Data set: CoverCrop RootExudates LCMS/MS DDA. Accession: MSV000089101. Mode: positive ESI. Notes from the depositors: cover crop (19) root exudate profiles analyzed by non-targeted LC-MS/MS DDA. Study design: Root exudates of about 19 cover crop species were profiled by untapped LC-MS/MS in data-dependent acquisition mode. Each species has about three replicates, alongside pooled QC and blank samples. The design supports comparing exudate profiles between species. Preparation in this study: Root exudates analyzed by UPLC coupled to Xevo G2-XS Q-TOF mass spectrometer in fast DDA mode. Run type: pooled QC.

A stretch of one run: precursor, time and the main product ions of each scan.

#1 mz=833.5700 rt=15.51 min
833.570, int 999
312.742, int 99
282.058, int 77
759.613, int 68
595.498, int 62
630.099, int 62
758.028, int 62

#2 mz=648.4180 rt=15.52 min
551.328, int 999
552.334, int 734
552.354, int 403
607.393, int 364
495.274, int 327
552.711, int 242
188.036, int 221
608.397, int 201
296.227, int 139
495.236, int 134
551.354, int 129
606.224, int 123
609.391, int 113
307.118, int 103
496.262, int 103
620.420, int 103
613.867, int 98
607.460, int 93

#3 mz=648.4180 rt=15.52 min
551.326, int 999
607.398, int 630
513.014, int 285
495.251, int 238
552.362, int 145
626.151, int 123
495.287, int 119
251.049, int 111
285.146, int 111
519.329, int 102
608.397, int 102
458.183, int 89
440.200, int 85
552.314, int 85
373.048, int 81
496.290, int 81
420.986, int 77
478.357, int 77
496.275, int 77

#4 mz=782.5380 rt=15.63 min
773.619, int 999
762.755, int 907
538.334, int 666
325.213, int 537
389.248, int 518
377.366, int 481
557.441, int 444
653.003, int 389
321.198, int 370
525.847, int 352
774.379, int 352
685.455, int 333
723.531, int 333

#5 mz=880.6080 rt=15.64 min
880.609, int 999
444.832, int 931
731.198, int 908
349.103, int 681
583.048, int 681
73.033, int 568
635.773, int 568
528.179, int 545
541.925, int 545
748.461, int 545
643.513, int 454
491.947, int 431

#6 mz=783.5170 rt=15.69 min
742.768, int 999
757.475, int 762
646.457, int 657
679.478, int 631
484.058, int 552
534.317, int 500
667.778, int 500
294.859, int 473
606.381, int 473

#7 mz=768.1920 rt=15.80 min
505.334, int 999
564.380, int 405
313.213, int 391
701.454, int 364
738.429, int 351
447.312, int 338
363.084, int 297
659.479, int 283
250.910, int 270
667.452, int 270
691.426, int 257
317.104, int 243
368.157, int 243
462.864, int 243
599.297, int 243
738.477, int 243
740.161, int 243

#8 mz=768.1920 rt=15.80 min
505.332, int 999
649.596, int 716
655.660, int 584
684.618, int 565
301.137, int 547
642.995, int 528
737.523, int 471
765.518, int 471
505.383, int 377
640.402, int 377
161.051, int 339
500.095, int 339

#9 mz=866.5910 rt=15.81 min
641.408, int 999
349.263, int 962
821.511, int 814
500.884, int 777
117.088, int 740
635.367, int 740
687.947, int 740
447.329, int 666

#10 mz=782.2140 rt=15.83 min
782.203, int 999
486.334, int 779
598.234, int 779
671.032, int 759
579.037, int 539
411.008, int 519
662.950, int 500
371.236, int 460
127.142, int 439
460.794, int 420
322.201, int 399
389.256, int 399
438.775, int 399
700.937, int 399
438.286, int 380
756.502, int 380
515.283, int 360

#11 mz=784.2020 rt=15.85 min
784.196, int 999
387.229, int 101
627.321, int 92
359.147, int 78
537.236, int 63
502.139, int 58
528.191, int 55
217.937, int 52

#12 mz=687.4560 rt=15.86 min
604.992, int 999
139.981, int 861
442.950, int 792
469.796, int 723
473.058, int 723
527.340, int 723
246.039, int 620
427.185, int 620
